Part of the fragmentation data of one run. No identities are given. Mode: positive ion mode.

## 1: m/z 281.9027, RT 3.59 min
197.0268:14 205.0375:14 208.8782:14 222.9934:30 227.0008:21 235.1309:16 250.1765:93 250.1810:74 264.2719:14 280.0941:100

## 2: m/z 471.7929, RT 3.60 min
200.9530:100 208.8737:34 220.9330:29 226.9524:21 283.1761:61 288.9138:54 340.2108:20 352.9232:19 413.2605:39 469.3152:51

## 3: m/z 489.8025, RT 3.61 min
216.9267:31 220.9551:30 226.9518:100 242.9238:29 286.9592:29 302.9116:25 354.8886:27 358.8810:29 429.3724:25 430.8425:38

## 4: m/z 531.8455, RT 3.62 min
198.9587:54 200.9522:44 226.9547:100 288.9189:39 329.2160:54 334.9243:54 368.8408:50 398.8932:30 398.9073:31 465.2332:33

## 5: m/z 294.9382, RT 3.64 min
198.9438:19 202.9125:23 217.0360:21 219.9323:28 221.1121:21 222.1194:18 226.0516:19 226.9510:100 236.9489:19 278.1003:22

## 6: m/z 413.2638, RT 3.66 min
213.1637:22 226.9709:14 255.2374:14 275.8965:14 278.8987:42 301.1490:25 324.2298:14 399.3647:47 411.3625:22 413.2697:100

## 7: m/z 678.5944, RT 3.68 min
200.9547:3 226.9504:15 374.9467:3 495.2539:3 496.2680:3 559.8413:2 613.7479:2 663.4516:4 664.4703:5 678.6020:100

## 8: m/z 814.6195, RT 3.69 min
226.9527:11 288.9229:2 504.2614:3 678.5948:4 678.6190:2 679.6100:3 770.8379:2 811.5996:3 812.5777:2 814.6316:100

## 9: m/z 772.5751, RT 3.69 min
226.9556:13 288.9221:5 337.2770:7 631.5688:100 631.6121:6 631.6196:8 632.5708:28 633.5668:7 659.5966:46 660.6062:10

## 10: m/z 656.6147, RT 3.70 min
226.9511:20 252.2766:9 264.2687:24 282.2827:29 300.2894:9 620.6047:16 638.5967:15 638.6213:17 639.6138:19 656.6195:100

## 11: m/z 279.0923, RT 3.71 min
194.9950:6 201.0471:17 202.0819:5 203.0034:7 203.0695:4 205.0178:6 219.0579:17 220.0692:5 223.9220:7 279.0938:100

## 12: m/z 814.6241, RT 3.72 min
226.9492:100 242.9255:31 439.2240:23 504.2508:23 552.3779:24 552.4050:44 631.5513:25 678.6057:70 678.6286:44 679.6074:24

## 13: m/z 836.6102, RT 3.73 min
226.9523:50 226.9705:12 227.9568:11 288.9206:13 631.5706:32 653.5488:42 654.5473:13 777.5375:16 777.5654:14 836.6137:100

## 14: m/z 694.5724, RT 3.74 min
226.9521:46 284.9662:11 288.9321:10 373.9250:10 382.9222:13 424.8942:10 430.9044:10 436.9228:11 557.8635:11 694.5816:100

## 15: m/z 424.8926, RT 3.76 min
220.9389:54 220.9552:15 226.9535:15 232.9039:13 239.1488:63 239.1770:21 240.1553:21 288.9238:100 288.9412:15 356.0104:14

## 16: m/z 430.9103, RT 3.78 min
226.9515:100 226.9766:6 226.9914:6 227.9583:11 233.1223:4 245.2368:4 262.9198:4 294.8764:11 411.3656:4 429.3626:4

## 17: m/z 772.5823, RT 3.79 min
226.9532:31 226.9692:11 362.9345:13 566.8777:11 631.5668:100 632.5668:49 659.5934:40 660.6066:12 772.5760:30 772.5906:25

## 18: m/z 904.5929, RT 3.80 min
226.9506:100 631.5587:39 653.5524:52 777.5273:33 777.5524:48 778.5518:26 836.6134:50 836.6370:21 837.6264:34 904.6022:100

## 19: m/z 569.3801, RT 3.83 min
226.9499:100 226.9699:26 267.9227:24 286.9251:25 362.9261:37 366.9387:25 371.2325:64 372.2307:28 430.9088:36 480.8447:25

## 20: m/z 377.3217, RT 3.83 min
195.1216:100 203.1437:37 208.8865:75 215.0784:44 236.8782:37 251.1778:57 254.8964:63 295.9268:83 296.9294:54 306.8570:53

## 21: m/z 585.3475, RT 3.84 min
226.9503:100 242.9194:12 242.9312:11 312.9120:12 313.0242:12 328.9197:12 382.9276:23 385.1830:11 387.8866:12 585.3505:25

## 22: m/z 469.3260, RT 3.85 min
195.1242:23 226.9485:64 262.9240:29 283.1787:100 288.9073:26 294.9205:28 329.1853:26 331.9212:22 334.9109:24 350.9474:23

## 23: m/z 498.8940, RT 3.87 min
206.9116:7 225.0509:10 226.9527:100 226.9837:12 283.1700:14 283.1811:7 288.9158:7 294.8787:7 409.3565:9 430.8482:8

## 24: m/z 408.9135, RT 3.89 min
195.1230:100 196.1132:14 196.1225:14 198.2168:13 216.9391:23 226.9541:35 237.1634:14 272.9415:19 281.8425:14 312.9433:19

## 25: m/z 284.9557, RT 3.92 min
197.1041:69 199.0474:69 203.1982:69 204.9280:88 204.9586:69 214.9146:100 224.9757:76 251.1161:81 266.2889:71 268.1557:71

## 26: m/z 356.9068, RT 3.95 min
220.9322:100 220.9539:25 222.9433:28 222.9757:15 287.2082:18 288.9125:16 288.9268:28 288.9802:15 292.2317:15 338.3426:20

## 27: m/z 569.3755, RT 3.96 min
200.9543:19 220.9348:15 226.9535:100 254.9055:14 267.9122:15 288.9183:19 368.8847:12 371.2265:60 389.8396:12 430.9073:12

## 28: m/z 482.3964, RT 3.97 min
220.9437:15 226.9527:12 230.1414:13 278.9383:13 283.1738:100 283.2141:15 284.1734:23 317.8102:14 343.0034:15 465.4722:13

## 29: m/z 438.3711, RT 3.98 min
226.9503:12 232.9084:19 239.1503:100 240.1581:14 288.9259:10 300.8945:32 304.9010:12 371.1706:12 420.7485:11 434.8271:10

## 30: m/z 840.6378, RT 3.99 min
226.9519:100 242.9196:19 242.9298:15 288.9237:16 300.9177:16 304.8965:20 430.9071:20 837.6164:25 838.6266:17 840.6448:57
